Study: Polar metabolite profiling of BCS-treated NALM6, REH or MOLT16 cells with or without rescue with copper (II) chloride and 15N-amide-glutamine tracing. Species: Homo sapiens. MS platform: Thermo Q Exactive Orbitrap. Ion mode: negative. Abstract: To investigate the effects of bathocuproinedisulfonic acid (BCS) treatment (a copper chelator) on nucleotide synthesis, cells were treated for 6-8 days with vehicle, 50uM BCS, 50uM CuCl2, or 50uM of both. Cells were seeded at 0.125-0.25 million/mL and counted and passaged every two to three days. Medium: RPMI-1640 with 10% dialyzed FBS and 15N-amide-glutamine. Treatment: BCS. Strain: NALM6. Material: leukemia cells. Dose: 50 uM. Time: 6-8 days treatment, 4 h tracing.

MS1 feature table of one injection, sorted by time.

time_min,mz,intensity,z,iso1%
8.91,103.004,1.2e6,-,-
8.91,112.990,1.0e6,-,-
8.91,89.025,9.5e5,-,-
8.91,383.065,8.2e5,1,9
8.91,439.091,8.0e5,-,-
8.91,130.016,7.5e5,-,-
8.91,319.048,7.4e5,1,11
8.91,117.021,7.1e5,-,-
8.91,169.016,6.5e5,-,-
8.91,75.009,6.2e5,-,-
8.91,151.005,3.5e5,-,-
8.91,164.030,3.0e5,-,-
8.91,287.041,2.6e5,-,-
8.91,110.026,2.2e5,-,-
8.91,115.078,2.2e5,-,-
8.91,160.027,2.0e5,-,-
8.91,126.021,1.9e5,-,-
8.91,115.042,1.9e5,-,-
8.91,438.094,1.8e5,-,-
8.91,159.031,1.7e5,-,-
8.91,223.000,1.7e5,-,-
8.91,193.036,1.6e5,-,-
8.91,114.021,1.6e5,-,-
8.93,311.063,2.0e6,1,11
8.93,101.025,1.5e6,-,-
8.93,180.992,1.2e6,-,-
8.93,209.031,8.2e5,-,-
8.93,133.016,6.7e5,-,-
8.93,85.030,6.5e5,-,-
8.93,218.031,5.5e5,-,-
8.93,179.021,5.3e5,-,-
8.93,357.068,4.8e5,1,10
8.93,203.021,4.4e5,-,-
8.93,355.052,3.7e5,-,-
8.93,307.031,3.2e5,-,-
8.93,128.001,3.1e5,-,-
8.93,325.042,2.9e5,-,-
8.93,226.013,2.4e5,-,-
8.93,255.993,2.2e5,-,-
8.93,345.068,1.8e5,-,-
8.96,435.079,6.9e5,1,13
8.96,247.047,5.1e5,-,-
8.96,272.089,4.4e5,-,-
8.96,335.063,4.3e5,-,-
8.96,256.096,4.0e5,-,-
8.96,377.054,2.5e5,-,-
8.96,283.265,1.8e5,-,-
8.96,321.081,1.8e5,-,-
8.96,440.095,1.6e5,-,-
8.98,260.993,2.5e6,-,-
8.98,593.960,2.4e6,1,27
8.98,273.977,2.2e6,2,20
8.98,275.980,2.1e6,-,-
8.98,181.993,2.1e6,-,-
8.98,261.967,2.0e6,-,-
8.98,303.975,2.0e6,-,-
8.98,350.976,1.7e6,1,7
8.98,124.000,1.7e6,-,-
8.98,110.993,1.6e6,-,-
8.98,229.978,1.6e6,1,15
8.98,335.044,1.5e6,1,18
8.98,277.944,1.4e6,-,-
8.98,393.983,1.3e6,-,-
8.98,365.976,1.3e6,-,-
8.98,168.014,1.2e6,-,-
8.98,275.014,1.1e6,1,13
8.98,261.982,1.0e6,-,-
8.98,363.039,9.3e5,1,14
8.98,168.985,9.0e5,-,-
8.98,231.990,8.9e5,-,-
8.98,261.949,8.4e5,-,-
8.98,367.007,8.1e5,-,-
8.98,232.975,8.0e5,-,-
8.98,200.999,7.9e5,-,-
8.98,362.994,7.6e5,1,15
8.98,228.014,7.5e5,-,-
8.98,366.970,7.4e5,1,19
8.98,586.993,7.4e5,1,26
8.98,334.078,7.3e5,1,9
8.98,395.174,7.2e5,-,-
8.98,380.986,6.7e5,-,-
8.98,233.982,6.7e5,-,-
8.98,231.983,6.7e5,-,-
8.98,416.948,6.5e5,-,-
8.98,398.957,6.3e5,-,-
8.98,242.983,6.3e5,-,-
8.98,426.955,6.1e5,1,16
8.98,185.988,5.9e5,-,-
8.98,591.945,5.9e5,-,-
8.98,349.981,5.7e5,-,-
8.98,460.961,5.5e5,-,-
8.98,274.001,5.4e5,-,-
8.98,334.047,4.9e5,-,-
8.98,321.986,4.8e5,-,-
8.98,322.981,4.8e5,-,-
8.98,255.234,4.5e5,1,19
8.98,193.009,4.2e5,-,-
8.98,278.984,4.2e5,-,-
8.98,540.988,3.9e5,-,-
8.98,394.751,3.9e5,-,-
8.98,547.955,3.9e5,-,-
8.98,319.970,3.8e5,-,-
8.98,279.054,3.5e5,-,-
8.98,137.037,3.5e5,-,-
8.98,394.765,3.2e5,-,-
8.98,172.026,3.1e5,-,-
8.98,167.006,3.1e5,-,-
8.98,277.996,2.9e5,-,-
8.98,296.476,2.9e5,-,-
8.98,292.965,2.8e5,-,-
8.98,362.042,2.6e5,-,-
8.98,199.992,2.5e5,-,-
8.98,546.960,2.5e5,-,-
8.98,382.966,2.2e5,-,-
8.98,338.958,2.2e5,-,-
8.98,321.001,2.2e5,-,-
8.98,563.950,2.1e5,-,-
8.98,549.970,2.0e5,-,-
8.98,152.037,1.9e5,-,-
8.98,323.044,1.9e5,-,-
8.98,362.976,1.8e5,-,-
8.98,245.016,1.7e5,-,-
8.98,242.177,1.6e5,-,-
8.98,302.052,1.6e5,-,-
9.01,88.004,4.7e5,-,-
9.01,100.017,3.9e5,-,-
9.01,74.025,3.9e5,-,-
9.01,88.041,2.5e5,-,-
9.01,220.148,2.5e5,-,-
9.01,99.020,2.2e5,-,-
9.01,223.991,1.5e5,-,-
9.05,365.054,2.1e6,-,-
9.06,226.997,2.5e6,1,5
9.06,80.965,1.2e6,-,-
9.06,337.042,9.3e5,1,10
9.06,105.020,8.8e5,-,-
9.06,96.970,8.6e5,-,-
9.06,112.990,7.2e5,-,-
9.06,383.048,5.9e5,1,16
9.06,71.014,5.8e5,-,-
9.06,102.020,2.2e5,-,-
9.06,226.013,1.6e5,-,-
9.06,309.047,1.6e5,-,-
9.06,126.021,1.6e5,-,-
9.08,146.024,4.3e5,-,-
9.08,83.025,3.6e5,-,-
9.08,98.025,2.8e5,-,-
9.08,115.042,2.2e5,-,-
9.08,100.041,1.9e5,-,-
9.08,101.061,1.8e5,-,-
9.08,93.035,1.6e5,-,-
9.08,98.001,1.6e5,-,-
9.12,410.960,4.7e5,-,-
9.12,593.961,2.0e5,-,-
9.12,625.950,1.8e5,-,-
9.13,349.059,2.5e6,1,12
9.13,265.057,2.2e6,-,-
9.13,391.033,1.9e6,1,14
9.13,245.031,1.7e6,1,10
9.13,363.038,1.1e6,1,16
9.13,393.049,1.1e6,1,10
9.13,347.043,1.0e6,1,11
9.13,662.103,8.8e5,1,27
9.13,449.075,8.1e5,1,14
9.13,435.078,7.7e5,1,21
9.13,278.999,6.2e5,-,-
9.13,348.062,6.1e5,-,-
9.13,390.049,6.0e5,1,15
9.13,540.054,6.0e5,1,26
9.13,361.023,5.7e5,-,-
9.13,319.048,5.7e5,-,-
9.13,261.062,5.6e5,1,14
9.13,390.037,5.4e5,-,-
9.13,346.056,5.4e5,-,-
9.13,317.032,5.3e5,-,-
9.13,189.005,5.0e5,-,-
9.13,379.033,4.1e5,1,13
9.13,387.038,3.9e5,-,-
9.13,335.062,3.8e5,-,-
9.13,277.057,3.2e5,-,-
9.13,429.048,3.1e5,-,-
9.13,86.001,3.0e5,-,-
9.13,262.057,3.0e5,-,-
9.13,247.046,2.9e5,-,-
9.13,448.078,2.8e5,-,-
9.13,362.042,2.8e5,-,-
9.13,238.979,2.7e5,-,-
9.13,345.027,2.6e5,-,-
9.13,333.028,2.5e5,-,-
9.13,323.062,2.3e5,-,-
9.13,437.021,2.2e5,-,-
9.13,366.057,2.2e5,-,-
9.13,303.053,2.0e5,-,-
9.13,305.052,1.9e5,-,-
9.13,318.052,1.9e5,-,-
9.13,235.047,1.9e5,-,-
9.13,461.075,1.9e5,-,-
9.13,316.036,1.8e5,-,-
9.13,421.063,1.8e5,-,-
9.13,293.176,1.8e5,-,-
